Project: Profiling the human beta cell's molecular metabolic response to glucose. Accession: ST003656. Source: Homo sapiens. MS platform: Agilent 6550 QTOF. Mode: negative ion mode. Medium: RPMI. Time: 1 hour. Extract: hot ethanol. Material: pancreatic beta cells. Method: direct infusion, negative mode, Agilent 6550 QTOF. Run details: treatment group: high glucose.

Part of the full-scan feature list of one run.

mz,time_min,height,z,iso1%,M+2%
554.798,0.56,3.0e4,-,-,-
904.539,0.56,2.9e4,-,-,-
836.535,0.56,2.7e4,-,-,-
146.046,0.56,2.7e4,-,-,-
880.655,0.56,2.5e4,-,-,-
860.534,0.56,2.5e4,-,-,-
835.529,0.56,2.4e4,-,-,-
337.038,0.56,2.4e4,-,-,-
460.196,0.56,2.3e4,-,-,-
842.546,0.56,2.3e4,-,-,-
786.524,0.56,2.2e4,-,-,-
1040.557,0.56,2.2e4,-,-,-
297.220,0.56,2.2e4,-,-,-
859.530,0.56,2.2e4,-,-,-
1024.587,0.56,2.2e4,-,-,-
834.520,0.56,2.2e4,-,-,-
930.559,0.56,2.1e4,-,-,-
780.709,0.56,2.1e4,-,-,-
418.208,0.56,2.0e4,-,-,-
325.252,0.56,1.9e4,-,-,-
1042.554,0.56,1.8e4,-,-,-
900.620,0.56,1.8e4,-,-,-
902.523,0.56,1.8e4,-,-,-
946.526,0.56,1.7e4,-,-,-
798.675,0.56,1.7e4,-,-,-
790.527,0.56,1.6e4,-,-,-
426.216,0.56,1.5e4,-,-,-
833.516,0.56,1.5e4,-,-,-
344.857,0.58,1.5e5,-,-,-
630.724,0.58,1.4e5,-,-,-
614.753,0.58,1.3e5,-,-,-
302.869,0.58,1.2e5,-,-,-
488.789,0.58,1.2e5,-,-,-
628.726,0.58,1.1e5,-,-,-
386.845,0.58,1.1e5,-,-,-
346.854,0.58,9.0e4,-,-,-
304.866,0.58,7.5e4,-,-,-
388.842,0.58,6.8e4,-,-,-
435.957,0.58,6.3e4,-,-,-
632.720,0.58,6.3e4,-,-,-
756.688,0.58,4.4e4,-,-,-
490.785,0.58,4.1e4,-,-,-
772.658,0.58,4.0e4,-,-,-
616.750,0.58,3.8e4,-,-,-
754.691,0.58,3.7e4,-,-,-
444.804,0.58,3.5e4,-,-,-
446.801,0.58,3.3e4,-,-,-
898.623,0.58,2.6e4,-,-,-
530.777,0.58,2.5e4,-,-,-
914.592,0.58,2.1e4,-,-,-
790.626,0.58,2.1e4,-,-,-
758.685,0.58,2.0e4,-,-,-
806.598,0.58,1.9e4,-,-,-
209.154,0.58,1.5e4,-,-,-
410.227,0.59,1.5e6,-,-,-
646.694,0.59,1.6e5,-,-,-
644.697,0.59,1.0e5,-,-,-
320.836,0.59,9.8e4,-,-,-
648.691,0.59,9.7e4,-,-,-
220.890,0.59,7.8e4,-,-,-
404.812,0.59,7.0e4,-,-,-
506.756,0.59,5.8e4,-,-,-
353.008,0.59,2.7e4,-,-,-
788.629,0.59,2.6e4,-,-,-
171.012,0.59,2.6e4,-,-,-
406.809,0.59,2.3e4,-,-,-
576.688,0.59,1.6e4,-,-,-
192.875,0.59,1.5e4,-,-,-
557.694,0.59,1.5e4,-,-,-
92.929,0.60,1.4e6,-,-,-
94.925,0.60,1.2e6,-,-,-
298.943,0.60,7.1e5,1,6,6
252.831,0.60,3.9e5,-,-,-
268.801,0.60,3.7e5,-,-,-
295.050,0.60,3.0e5,1,10,38
250.834,0.60,3.0e5,-,-,-
96.922,0.60,2.9e5,-,-,-
266.804,0.60,2.3e5,-,-,-
236.860,0.60,1.7e5,-,-,-
378.795,0.60,1.5e5,-,-,-
680.632,0.60,1.4e5,-,-,-
360.827,0.60,1.3e5,-,-,-
394.765,0.60,1.3e5,-,-,-
696.602,0.60,1.3e5,-,-,-
362.824,0.60,1.3e5,-,-,-
664.661,0.60,1.3e5,-,-,-
218.893,0.60,1.2e5,-,-,-
370.744,0.60,1.2e5,-,-,-
376.798,0.60,1.2e5,-,-,-
694.605,0.60,1.2e5,-,-,-
352.777,0.60,1.0e5,-,-,-
502.762,0.60,9.9e4,-,-,-
150.887,0.60,9.8e4,-,-,-
152.884,0.60,9.7e4,-,-,-
410.736,0.60,9.4e4,-,-,-
660.667,0.60,8.9e4,-,-,-
210.842,0.60,8.8e4,-,-,-
392.768,0.60,8.2e4,-,-,-
334.810,0.60,8.2e4,-,-,-
366.750,0.60,8.2e4,-,-,-
